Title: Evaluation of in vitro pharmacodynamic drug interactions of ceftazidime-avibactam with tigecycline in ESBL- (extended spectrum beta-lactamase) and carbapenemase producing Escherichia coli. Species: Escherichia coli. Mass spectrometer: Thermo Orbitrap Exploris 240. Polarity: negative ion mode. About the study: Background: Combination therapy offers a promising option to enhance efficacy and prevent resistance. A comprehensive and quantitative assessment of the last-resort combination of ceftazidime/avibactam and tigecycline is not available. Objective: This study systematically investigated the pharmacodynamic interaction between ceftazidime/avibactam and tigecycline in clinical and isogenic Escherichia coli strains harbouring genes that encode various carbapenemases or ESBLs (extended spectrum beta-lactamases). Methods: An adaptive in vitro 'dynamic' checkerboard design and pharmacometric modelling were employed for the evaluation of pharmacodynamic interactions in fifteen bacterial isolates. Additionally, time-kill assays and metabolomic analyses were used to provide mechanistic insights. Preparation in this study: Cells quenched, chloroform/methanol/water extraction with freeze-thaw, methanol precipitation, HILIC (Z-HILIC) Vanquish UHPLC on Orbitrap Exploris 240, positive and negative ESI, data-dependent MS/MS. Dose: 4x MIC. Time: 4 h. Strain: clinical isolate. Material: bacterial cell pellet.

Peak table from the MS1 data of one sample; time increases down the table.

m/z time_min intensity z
209.9344 15.05 7.6e4 -
134.8948 15.06 4.5e5 -
179.0384 15.07 1.8e5 -
133.9919 15.08 1.0e5 -
66.1855 15.09 6.3e5 -
112.9374 15.09 1.7e5 -
647.6143 15.09 9.3e4 1
75.0089 15.09 7.9e4 -
66.2413 15.10 3.2e5 -
626.1338 15.10 2.6e5 -
119.0172 15.10 2.5e5 -
306.0767 15.12 3.7e5 -
636.6232 15.12 2.7e5 2
633.6188 15.12 1.6e5 2
596.1895 15.12 7.8e4 -
617.6453 15.13 5.5e5 2
106.0412 15.13 2.6e5 -
65.0146 15.13 2.4e5 -
136.8918 15.13 2.0e5 -
78.9591 15.13 8.6e4 -
644.6508 15.13 7.5e4 1
66.1855 15.15 1.0e6 -
614.6410 15.15 9.2e5 2
205.0355 15.15 6.1e5 1
134.8948 15.15 5.7e5 -
184.9858 15.15 5.5e5 -
625.6322 15.15 5.2e5 -
66.2413 15.15 4.8e5 -
236.9881 15.15 2.7e5 -
66.2970 15.15 1.3e5 -
226.9420 15.15 8.3e4 -
166.9753 15.15 8.1e4 -
606.6545 15.16 2.1e6 2
191.0199 15.16 1.6e6 1
628.6362 15.17 2.2e5 2
235.9918 15.17 7.7e4 -
61.0181 15.18 2.2e6 -
129.0195 15.18 2.0e5 -
644.6100 15.18 1.5e5 -
626.6342 15.18 1.3e5 -
85.0296 15.18 1.2e5 -
655.6424 15.18 9.2e4 -
134.8949 15.19 5.4e5 -
173.0093 15.19 1.1e5 -
194.9060 15.20 2.2e6 -
73.0296 15.20 4.8e5 -
220.9712 15.20 2.2e5 -
844.7229 15.21 1.6e5 2
235.9539 15.22 2.4e5 -
247.9902 15.22 9.5e4 -
61.0182 15.23 1.9e6 -
146.9662 15.23 2.2e5 -
68.0143 15.24 1.3e5 -
83.0252 15.25 5.9e5 -
106.0412 15.25 4.4e5 -
91.0303 15.25 1.2e5 -
61.0182 15.26 1.9e6 -
65.0146 15.26 2.6e5 -
61.0182 15.31 1.9e6 -
133.0145 15.32 1.1e6 -
146.9662 15.32 5.8e5 -
73.0296 15.32 4.5e5 -
146.9662 15.36 5.4e5 -
604.6421 15.37 9.3e4 2
61.0182 15.39 1.9e6 -
133.0144 15.40 9.1e5 -
61.0182 15.41 1.9e6 -
73.0296 15.43 4.5e5 -
239.8718 15.44 8.2e4 -
438.5847 15.46 1.3e5 2
603.6614 15.46 8.9e4 2
236.8707 15.46 8.8e4 -
162.8937 15.47 1.7e5 -
179.0384 15.47 1.6e5 -
237.8715 15.47 1.6e5 -
238.8703 15.47 1.5e5 -
164.8957 15.47 7.7e4 -
116.9288 15.48 3.8e5 -
160.8930 15.48 1.2e5 -
156.8951 15.48 8.9e4 -
240.8710 15.49 2.3e5 -
234.8724 15.49 1.3e5 -
242.8730 15.49 9.0e4 -
159.8941 15.50 1.0e5 -
65.0146 15.55 2.1e5 -
61.0182 15.57 1.9e6 -
481.9778 15.57 1.6e5 -
133.0144 15.58 9.8e5 -
61.0182 15.59 1.9e6 -
65.0146 15.59 2.3e5 -
73.0296 15.60 4.7e5 -
141.0173 15.61 1.7e6 -
156.9911 15.61 3.6e5 -
432.5592 15.63 3.6e5 1
382.5513 15.64 2.5e5 -
133.0144 15.66 1.0e6 -
61.0182 15.67 1.8e6 -
146.9662 15.67 4.2e5 -
65.0146 15.67 2.3e5 -
133.0145 15.73 1.1e6 -
